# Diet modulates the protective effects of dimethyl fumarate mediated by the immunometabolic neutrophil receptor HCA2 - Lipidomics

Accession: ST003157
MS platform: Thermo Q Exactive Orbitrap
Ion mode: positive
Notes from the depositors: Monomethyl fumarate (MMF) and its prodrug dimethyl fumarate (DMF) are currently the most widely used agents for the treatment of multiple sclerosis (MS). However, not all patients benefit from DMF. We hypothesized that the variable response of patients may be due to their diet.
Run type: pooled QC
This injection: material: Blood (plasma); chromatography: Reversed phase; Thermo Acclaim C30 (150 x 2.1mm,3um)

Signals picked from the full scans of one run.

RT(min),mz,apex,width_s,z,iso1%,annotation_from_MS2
20.74,1710.473,3.5e7,14,1,137,
20.74,1679.505,2.4e7,11,1,130,
20.74,857.759,2.0e7,14,1,72,
20.74,551.503,2.0e7,16,1,37,
20.74,1783.565,1.9e7,14,1,91,
20.74,1686.551,1.1e7,11,1,123,
20.74,1782.553,8.5e6,11,-,-,
20.74,801.692,7.1e6,14,1,69,
20.79,879.740,1.7e8,17,1,62,C55H100O6 [M+Na]+
20.79,1762.504,3.8e7,14,1,120,
20.79,1788.519,1.4e7,17,1,107,
20.79,883.775,9.8e6,17,1,62,
20.83,905.755,9.1e7,22,1,66,
20.83,599.502,6.5e6,14,-,-,
20.88,926.815,2.3e8,19,1,63,
20.88,688.602,1.0e7,11,1,54,
20.93,862.786,5.9e7,11,1,59,
20.93,931.771,4.9e7,13,1,65,
20.93,836.770,2.0e7,11,1,54,
20.93,867.741,1.2e7,11,1,63,
20.93,893.757,1.1e7,13,1,72,
20.93,810.755,6.7e6,13,1,53,
20.97,952.831,9.7e7,13,1,67,TG 58:6; C61H106O6 [M+NH4]+
20.97,888.801,4.8e7,13,1,64,
20.97,978.847,2.3e7,16,1,72,
20.97,957.787,2.0e7,13,1,68,
21.02,714.618,4.8e8,8,1,55,
21.02,719.573,1.4e8,8,1,58,
21.02,1411.202,3.9e7,8,1,105,
21.02,914.816,1.8e7,13,1,65,TG 55:4; C58H104O6 [M+NH4]+
21.02,1284.144,1.3e7,8,-,-,
21.02,697.591,1.2e7,8,1,53,
21.02,1604.356,9.3e6,10,1,106,
21.05,876.802,2.9e9,13,1,61,TG 52:2; C55H102O6 [M+NH4]+
21.05,881.756,2.5e8,13,1,60,C55H102O6 [M+Na]+
21.05,603.534,2.4e8,13,1,46,C39H72O5 [M+H-H2O]+
21.05,907.771,1.1e8,16,1,58,
21.05,1573.385,1.7e7,10,-,-,
21.05,1578.341,1.5e7,10,1,129,
21.05,1575.392,1.1e7,8,1,30,
21.05,859.775,9.5e6,19,1,69,C55H102O6 [M+H]+
21.10,902.816,1.0e9,13,1,62,TG 54:3; C57H104O6 [M+NH4]+
21.10,850.786,6.3e8,10,1,58,
21.10,577.519,3.5e8,10,1,40,
21.10,1740.523,6.6e7,10,1,125,
21.10,855.741,6.1e7,10,1,52,
21.10,1735.568,6.0e7,10,1,139,
21.10,551.503,5.3e7,10,1,37,C35H67O4+
21.10,1766.538,3.2e7,10,1,118,
21.10,1761.584,2.9e7,10,1,121,
21.10,1709.553,2.6e7,16,-,-,
21.10,1714.508,2.5e7,10,1,116,
21.10,876.714,2.0e7,10,1,52,
21.10,1792.552,1.0e7,16,-,-,
21.10,1787.599,8.7e6,10,-,-,
21.10,876.687,6.3e6,10,-,-,
21.10,1744.536,6.0e6,8,1,38,
21.15,928.831,1.7e8,13,1,60,TG 56:4; C59H106O6 [M+NH4]+
21.15,824.770,8.9e7,11,1,51,
21.15,664.603,3.2e7,8,1,48,
21.15,933.787,1.9e7,14,1,67,
21.15,1311.171,1.2e7,8,-,-,
21.15,669.558,1.2e7,8,-,-,
21.15,629.550,9.1e6,13,1,39,
21.15,829.726,8.7e6,11,1,57,
21.15,1528.325,8.7e6,8,1,107,
21.15,602.522,5.8e6,11,-,-,
21.19,1337.188,4.6e7,8,1,100,
21.19,954.847,3.4e7,16,1,65,
21.19,1554.337,8.3e6,14,1,106,
21.19,980.859,7.2e6,30,1,66,C63H114NO6+
21.19,1550.386,6.2e6,14,1,47,
21.24,690.619,1.4e9,14,1,52,CE 20:4; C47H76O2 [M+NH4]+
21.24,369.351,1.1e9,14,1,29,C27H45+
21.24,1363.205,1.1e9,11,1,105,
21.24,695.573,3.5e8,14,1,51,
21.24,673.592,4.5e7,11,1,54,
21.24,890.817,3.6e7,14,1,65,TG 53:2; C56H104O6 [M+NH4]+
21.24,1041.935,2.6e7,8,1,71,
21.24,2035.785,2.3e7,8,1,160,
21.24,864.801,1.8e7,14,1,54,TG 51:1; C54H102O6 [M+NH4]+
21.28,1368.156,9.8e7,14,1,102,
21.28,916.831,1.7e7,14,1,66,TG 55:3; C58H106O6 [M+NH4]+
21.28,2040.738,1.6e7,11,1,177,
21.28,838.786,7.3e6,11,1,53,TG 49:0; C52H100O6 [M+NH4]+
21.33,1389.218,4.2e7,8,1,102,
21.37,904.833,4.2e8,11,1,62,
21.37,930.848,1.3e8,11,1,65,
21.37,716.634,7.8e7,11,1,57,
21.37,909.787,6.1e7,11,1,65,
21.37,605.550,3.8e7,14,1,40,C39H73O4+
21.37,721.589,3.4e7,11,1,56,
21.37,704.634,2.6e7,11,1,53,
21.37,935.803,2.1e7,14,1,61,
21.37,383.367,1.9e7,11,1,29,
21.37,631.566,1.3e7,11,1,45,
21.37,1582.372,6.4e6,11,-,-,
21.42,878.817,2.3e8,11,1,61,TG 52:1; C55H104O6 [M+NH4]+
21.42,852.801,4.7e7,11,1,61,
21.42,883.772,3.6e7,11,1,63,C55H104O6 [M+Na]+
21.42,1313.187,3.1e7,8,-,-,
21.42,956.863,2.1e7,17,1,67,TG 58:4; C61H110O6 [M+NH4]+
21.42,709.589,1.5e7,8,-,-,
21.42,579.535,1.3e7,14,1,43,C37H71O4+
21.42,1327.201,8.7e6,11,1,104,
21.42,857.757,7.6e6,11,1,63,
21.47,1289.189,3.4e8,11,1,98,
21.47,640.602,3.4e7,9,1,46,
21.47,1294.143,3.2e7,11,1,92,
21.47,1339.201,1.8e7,11,1,93,
21.47,1942.721,1.4e7,11,1,153,
21.47,991.920,1.2e7,9,1,64,
21.51,369.351,9.5e8,11,1,30,
21.51,666.618,8.9e8,11,1,50,CE 18:2; C45H76O2 [M+NH4]+
21.51,1315.204,8.3e8,11,1,102,C90H156NO4+
21.51,671.573,2.0e8,14,1,49,
21.51,1263.172,1.1e8,11,1,96,
21.51,1320.156,8.0e7,14,1,105,
21.51,1017.936,5.9e7,11,1,80,
21.51,1963.785,5.4e7,11,1,159,
21.51,1937.770,3.9e7,11,1,156,
21.51,1911.755,2.7e7,11,1,147,
21.51,1968.736,2.0e7,14,1,152,
21.51,669.627,1.9e7,8,-,-,
21.51,1298.178,1.4e7,11,1,100,
21.51,1237.155,1.4e7,8,1,97,
21.51,649.591,1.4e7,8,-,-,
21.51,1886.742,1.3e7,11,1,80,
21.51,1916.704,7.8e6,14,1,145,
21.51,397.382,7.6e6,11,-,-,
21.56,1341.217,1.4e8,14,1,103,
21.56,692.633,1.1e8,14,1,51,CE 20:3; C47H78O2 [M+NH4]+
21.56,1989.798,9.9e6,11,1,131,
21.56,892.832,6.9e6,11,1,54,
21.56,918.847,6.4e6,17,1,68,TG 55:2; C58H108O6 [M+NH4]+
21.61,697.588,5.6e7,11,1,50,
21.61,1346.171,2.8e7,11,1,98,
21.61,1368.237,2.0e7,14,1,51,
21.61,1994.754,7.9e6,11,1,115,
21.61,888.838,6.8e6,17,1,54,C57H110NO5+
21.65,932.864,3.6e7,14,1,63,TG 56:2; C59H110O6 [M+NH4]+
21.65,1329.218,2.4e7,11,1,102,
21.65,1304.207,1.6e7,11,-,-,
21.65,383.366,1.4e7,11,1,27,C28H47+
21.65,1355.233,8.4e6,11,1,102,
21.65,862.822,7.5e6,11,1,59,C55H108NO5+
21.65,685.589,7.2e6,8,1,49,
21.65,565.555,6.2e6,11,1,41,
21.70,906.848,3.2e7,11,1,63,
21.70,958.880,2.6e7,14,1,68,TG 58:3; C61H112O6 [M+NH4]+
21.70,911.804,6.6e6,11,1,62,
21.70,937.819,6.2e6,14,1,57,C59H110O6 [M+Na]+
21.75,880.833,1.4e7,11,1,61,
21.79,984.895,7.9e6,17,1,74,TG 60:4; C63H114O6 [M+NH4]+
21.84,1319.236,5.4e8,11,1,98,
21.84,1326.277,3.2e8,8,1,97,
21.84,1977.889,9.1e7,8,1,76,
21.84,1969.833,7.7e7,8,1,151,
21.84,675.677,5.6e7,11,1,50,
21.84,1331.231,4.3e7,11,1,102,
21.84,1974.783,3.2e7,11,1,155,
21.84,1981.826,3.1e7,11,1,140,
21.84,1302.208,2.5e7,8,1,95,
21.84,1325.270,2.0e7,8,-,-,
21.84,680.633,1.8e7,17,1,48,
21.84,1026.995,1.5e7,8,1,87,
21.84,1309.251,1.4e7,11,1,96,
21.84,1346.249,5.9e6,14,1,48,
21.88,369.351,4.8e8,11,1,29,
21.88,668.634,1.9e8,11,1,49,CE 18:1; C45H78O2 [M+NH4]+
21.88,1324.188,7.4e7,11,1,97,
21.88,1019.952,5.4e7,11,1,79,
21.88,673.589,4.9e7,11,1,52,
21.88,1951.878,3.1e7,8,1,77,
21.88,916.868,6.4e6,13,1,72,
21.88,864.837,6.1e6,11,-,-,
21.93,1293.220,2.2e8,11,1,99,
21.93,1300.263,4.9e7,11,1,92,
21.93,1943.817,4.8e7,11,1,148,
21.93,1298.174,4.2e7,14,1,94,
21.93,1917.802,4.0e7,13,1,141,
21.93,1948.768,2.3e7,11,1,142,
21.93,642.618,2.1e7,11,1,46,
21.93,1276.193,1.8e7,11,1,81,
21.93,1955.812,1.1e7,11,1,134,
21.93,1305.218,1.0e7,13,1,85,
21.93,890.853,8.5e6,11,1,61,
21.97,1267.205,6.1e7,11,1,98,
21.97,1922.754,2.2e7,11,1,141,
21.97,1272.160,2.2e7,11,1,96,
21.97,1891.786,1.7e7,11,1,139,
21.97,1896.740,1.3e7,11,1,139,
21.97,934.879,1.1e7,11,1,66,TG 56:1; C59H112O6 [M+NH4]+
21.97,1250.177,1.1e7,11,1,102,
21.97,960.895,1.1e7,14,1,72,
21.97,986.911,1.0e7,14,1,72,TG 60:3; C63H116O6 [M+NH4]+
22.32,1328.228,1.2e7,8,1,96,
